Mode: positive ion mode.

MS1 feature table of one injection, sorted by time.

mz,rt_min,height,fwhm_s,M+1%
627.283,16.30,5.6e1,8,-
614.455,16.30,5.2e1,4,88
708.296,16.30,4.4e1,6,-
732.297,16.30,3.7e1,4,-
611.375,16.31,1.2e2,5,-
691.295,16.31,1.1e2,8,64
728.296,16.31,1.1e2,7,-
741.281,16.31,9.6e1,5,51
721.288,16.31,7.3e1,6,-
613.957,16.31,6.8e1,7,103
730.305,16.31,6.2e1,6,-
1248.570,16.31,4.2e1,6,-
751.303,16.31,3.9e1,3,-
644.290,16.31,3.9e1,6,-
699.288,16.32,1.2e2,7,-
595.260,16.32,1.2e2,8,-
706.286,16.32,9.5e1,7,-
389.137,16.32,7.9e1,10,-
744.300,16.32,6.3e1,4,-
1211.574,16.32,5.2e1,5,-
666.325,16.33,1.5e2,6,-
670.280,16.33,7.9e1,3,-
718.290,16.33,6.4e1,7,-
724.302,16.33,5.5e1,8,-
715.312,16.33,5.3e1,4,-
273.127,16.33,4.7e1,6,50
703.286,16.34,9.9e1,9,47
723.288,16.34,6.2e1,6,-
320.138,16.34,3.9e1,2,-
581.239,16.35,7.5e1,6,-
389.132,16.35,7.4e1,6,-
614.246,16.35,4.6e1,4,-
319.640,16.35,3.4e1,8,-
876.661,16.35,4.3e1,5,55
144.984,16.37,6.4e1,38,-
721.275,16.37,5.8e1,4,-
952.603,16.37,5.4e1,4,-
730.512,16.37,3.9e1,5,-
567.440,16.38,1.5e2,5,49
335.259,16.38,1.4e2,5,-
832.634,16.38,7.2e1,5,-
729.490,16.38,4.9e1,6,64
630.274,16.38,4.1e1,6,-
307.228,16.39,1.3e2,5,21
461.328,16.39,8.7e1,3,-
1015.462,16.39,7.2e1,3,58
954.616,16.39,6.7e1,4,45
865.466,16.39,6.1e1,6,-
554.515,16.39,6.0e1,7,44
1018.454,16.39,3.5e1,6,-
788.612,16.40,1.1e2,6,-
541.393,16.40,1.1e2,6,-
860.501,16.40,1.0e2,6,51
781.558,16.40,8.5e1,4,-
461.322,16.40,7.4e1,6,-
854.477,16.40,5.6e1,4,-
717.582,16.40,4.1e1,6,-
894.512,16.40,4.1e1,6,-
859.440,16.40,3.5e1,4,-
900.534,16.40,1.2e2,5,63
716.570,16.40,1.0e2,8,40
501.362,16.40,9.5e1,6,46
820.473,16.40,9.1e1,6,41
905.494,16.40,8.6e1,6,-
825.436,16.40,6.8e1,5,-
826.573,16.40,6.6e1,4,-
756.558,16.40,6.0e1,9,-
144.982,16.41,5.2e1,4,-
793.560,16.41,4.7e1,4,-
964.626,16.43,8.9e1,4,52
744.588,16.44,9.8e1,7,51
749.530,16.44,5.6e1,6,60
149.023,16.44,4.7e1,5,-
969.573,16.44,4.6e1,7,-
700.560,16.45,1.1e2,7,39
102.080,16.45,7.1e1,6,-
689.277,16.46,5.5e1,4,-
781.549,16.46,4.9e1,4,-
111.019,16.46,3.8e1,11,-
705.518,16.46,3.5e1,5,-
108.907,16.48,9.2e1,36,-
589.481,16.48,5.0e1,9,-
106.908,16.49,9.2e1,36,-
142.098,16.49,4.1e1,9,-
190.959,16.50,3.7e1,12,-
656.534,16.51,1.0e2,6,46
579.263,16.52,1.2e2,4,-
612.507,16.53,1.0e2,5,-
613.494,16.53,9.9e1,5,44
568.478,16.55,7.1e1,7,-
435.145,16.56,6.2e1,3,-
583.440,16.56,5.5e1,6,-
103.958,16.56,5.0e1,37,-
622.272,16.56,4.4e1,6,-
762.520,16.57,7.4e1,5,58
437.150,16.57,6.0e1,7,-
435.152,16.57,6.0e1,4,-
144.982,16.57,5.9e1,10,-
653.294,16.57,7.8e1,4,-
529.408,16.58,3.5e1,9,-
